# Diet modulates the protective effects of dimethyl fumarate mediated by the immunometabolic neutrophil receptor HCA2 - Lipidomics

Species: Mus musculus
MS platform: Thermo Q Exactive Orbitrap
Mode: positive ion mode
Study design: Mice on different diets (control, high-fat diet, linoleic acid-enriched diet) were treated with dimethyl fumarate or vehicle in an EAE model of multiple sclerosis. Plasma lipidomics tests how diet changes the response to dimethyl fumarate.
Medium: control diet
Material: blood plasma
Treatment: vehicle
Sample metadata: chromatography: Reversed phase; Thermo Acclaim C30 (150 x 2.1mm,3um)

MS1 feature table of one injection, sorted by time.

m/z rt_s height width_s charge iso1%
721.4039 71 3.8e6 19 - -
829.4694 74 8.2e6 13 - -
788.9273 77 8.7e6 10 - -
1376.7536 77 7.7e6 10 - -
1332.7281 77 7.5e6 10 - -
1111.5969 77 7.3e6 10 - -
854.9658 77 6.3e6 13 - -
1127.5692 77 6.2e6 13 - -
1392.7300 77 6.1e6 10 - -
1567.8280 77 5.0e6 10 - -
653.3678 77 4.9e6 14 - -
859.4720 77 3.8e6 10 - -
1215.6229 80 8.9e6 13 - -
763.4359 80 8.4e6 8 - -
305.1543 80 7.6e6 10 - -
696.8956 80 6.3e6 10 - -
1260.6502 80 5.8e6 13 - -
704.8827 80 5.7e6 10 2 119
892.5345 80 3.8e6 10 - -
682.8700 80 3.4e6 10 - -
727.3981 80 3.2e6 10 - -
661.3592 80 2.7e6 13 - -
826.4954 82 9.2e6 13 2 55
628.3791 82 6.8e6 11 2 91
848.5077 82 6.4e6 13 2 74
606.3658 82 5.4e6 13 2 61
615.7099 82 4.8e6 10 - -
729.9291 82 2.9e6 13 - -
650.3923 85 9.1e6 11 2 92
571.6834 85 8.4e6 13 3 62
586.3590 85 7.2e6 8 3 64
557.0082 85 7.0e6 13 3 79
584.3530 85 4.6e6 11 - -
542.3331 85 4.2e6 8 3 156
870.5214 85 4.1e6 13 - -
601.0340 85 3.9e6 13 3 82
751.9418 85 3.5e6 8 2 123
774.4581 85 3.0e6 8 - -
337.0591 85 2.8e6 8 - -
1238.7279 85 2.3e6 8 - -
353.0241 85 2.2e6 11 - -
616.3789 85 1.7e6 8 - -
331.0423 88 5.7e6 11 - -
498.3068 88 1.5e6 9 - -
507.3070 88 1.2e6 9 - -
346.0071 88 1.0e6 16 - -
293.0957 90 2.2e6 14 - -
504.1684 94 5.0e6 10 1 23
427.2637 94 3.8e6 16 1 23
250.1758 94 2.1e6 10 - -
321.2401 94 1.5e6 8 - -
467.2696 94 9.7e5 14 1 44
443.2377 94 9.5e5 8 - -
279.0915 94 8.7e5 8 - -
886.5594 94 7.7e5 11 - -
310.2331 94 7.5e5 11 - -
464.2803 94 5.7e5 11 1 29
361.2325 94 4.5e5 8 - -
277.2143 94 3.7e5 13 - -
908.5721 94 3.4e5 11 - -
611.7266 94 3.1e5 11 3 73
349.1962 94 3.0e5 8 - -
641.4121 94 2.9e5 13 - -
281.1706 94 2.4e5 11 - -
711.0614 94 2.1e5 18 - -
863.5400 94 1.8e5 13 - -
705.0459 94 1.6e5 38 - -
353.2274 96 4.2e6 15 1 17
512.3316 96 3.0e6 11 1 25
501.2862 96 2.4e6 11 - -
389.1547 96 1.5e6 11 1 19
369.2013 96 1.3e6 13 1 25
302.1479 96 1.2e6 7 1 18
295.2248 96 1.0e6 13 1 23
456.3290 96 9.1e5 11 - -
534.3142 96 5.9e5 13 1 28
820.5213 96 5.5e5 13 - -
552.3260 96 4.9e5 11 - -
776.9977 96 3.5e5 11 - -
667.0961 96 2.9e5 17 - -
550.2878 96 2.5e5 7 - -
475.2403 96 2.0e5 10 - -
695.0938 96 1.8e5 13 - -
289.1051 97 1.3e6 7 1 17
405.1284 97 5.8e5 7 - -
798.5093 97 4.5e5 13 2 119
842.5346 97 4.2e5 13 2 121
536.3318 97 4.2e5 20 - -
518.3209 97 3.1e5 10 - -
558.3138 97 1.9e5 12 - -
410.2876 97 1.9e5 10 - -
726.0238 97 1.6e5 38 - -
777.4989 97 1.6e5 12 - -
651.1305 97 1.6e5 12 - -
749.0120 97 1.6e5 12 - -
275.1236 99 3.3e5 10 - -
264.1943 99 2.8e5 8 - -
339.2488 99 2.6e5 10 - -
822.0282 99 2.5e5 10 - -
754.4792 99 2.4e5 20 1 56
386.2874 99 2.3e5 12 - -
333.1651 99 2.2e5 10 - -
316.1636 101 1.9e6 10 1 18
368.2773 101 8.2e5 12 1 25
453.1645 101 4.2e5 8 - -
538.3476 101 3.9e5 13 1 33
338.1451 101 3.6e5 10 - -
435.2118 101 3.1e5 10 - -
301.0961 101 3.0e5 8 - -
415.2091 101 2.9e5 10 - -
753.4721 101 2.9e5 23 - -
437.1907 101 2.5e5 10 - -
697.4453 101 2.4e5 18 1 44
458.3446 101 2.3e5 10 - -
583.2518 101 2.3e5 12 - -
741.9913 101 2.2e5 35 1 39
704.0422 101 2.1e5 40 - -
323.1811 101 1.8e5 12 - -
419.2377 101 1.7e5 13 - -
409.2535 104 6.4e5 13 1 23
584.3314 104 3.4e5 18 1 30
303.1207 104 2.5e5 12 - -
542.3195 104 2.4e5 10 - -
412.3030 104 1.7e5 19 - -
727.0287 104 1.5e5 18 - -
344.2773 106 4.9e5 11 - -
425.2272 106 4.8e5 11 1 31
513.2753 106 4.6e5 10 1 32
316.2226 106 2.2e5 13 - -
698.0255 106 1.8e5 40 - -
278.2073 107 2.5e5 15 - -
411.2692 107 2.2e5 17 1 23
373.2711 110 4.5e5 10 1 25
426.3184 110 3.4e5 12 1 22
355.2605 111 9.5e5 12 1 27
540.3627 111 5.7e5 13 1 29
394.2924 111 4.8e5 10 1 28
560.3313 111 3.7e5 29 - -
547.1564 111 2.6e5 12 1 37
370.2925 112 2.1e6 10 1 22
337.2324 112 5.8e5 11 1 18
679.4349 112 4.8e5 28 1 41
490.2896 116 2.2e5 12 - -
438.3184 116 1.6e5 10 - -
335.2169 117 2.4e6 10 1 19
351.1908 117 1.2e6 10 1 19
318.2381 117 5.6e5 13 1 19
277.2143 117 3.1e5 13 1 18
414.3186 117 2.0e5 12 - -
381.2586 117 1.6e5 10 - -
413.2847 117 1.5e5 10 - -
415.2021 117 1.5e5 9 - -
439.2749 120 2.4e6 9 1 28
396.3082 120 7.5e5 12 1 26
492.3056 124 1.2e6 11 1 26
440.3342 124 2.2e5 10 1 32
321.2394 124 1.7e5 10 - -
449.2538 124 1.5e5 11 - -
536.3318 126 3.2e5 12 - -
446.3240 126 2.3e5 10 - -
836.5149 126 1.6e5 6 - -
305.2454 127 6.1e5 10 1 21
514.2884 127 2.8e5 16 1 31
459.3531 127 1.8e5 11 - -
264.2306 127 1.7e5 7 - -
293.2092 127 1.5e5 11 - -
566.3218 128 2.3e6 11 1 38
422.3239 128 6.1e5 11 1 21
588.3026 128 4.4e5 11 1 43
604.2769 128 1.5e5 7 - -
455.2702 130 5.3e6 8 1 31
564.3030 130 5.0e6 12 1 30
372.3086 130 2.3e6 12 1 24
394.3292 130 1.5e6 14 1 26
580.2767 130 1.4e6 11 1 31
505.2299 130 1.4e6 10 1 31
735.9791 130 1.8e5 18 - -
734.9711 130 1.6e5 19 - -
848.5306 130 1.6e5 23 - -
524.3107 131 7.7e5 10 1 29
389.9707 131 2.9e5 32 - -
320.2540 131 2.6e5 17 - -
858.5290 131 2.5e5 14 - -
984.3521 131 2.3e5 14 - -
869.2069 131 2.0e5 14 - -
870.2898 131 1.9e5 14 - -
891.5490 131 1.8e5 14 - -
1072.6565 131 1.7e5 11 - -
837.2692 131 1.5e5 11 - -
540.3033 134 5.5e6 13 1 27
556.2769 134 1.4e6 13 1 38
383.2015 134 2.9e5 9 - -
847.7735 134 2.0e5 18 - -
881.2967 134 1.9e5 15 - -
481.2299 135 1.5e6 13 1 28
739.4928 135 7.7e5 15 1 43
914.3143 135 3.5e5 13 1 41
756.4747 135 2.0e5 13 - -
809.4898 135 1.9e5 8 - -
946.5796 135 1.8e5 14 - -
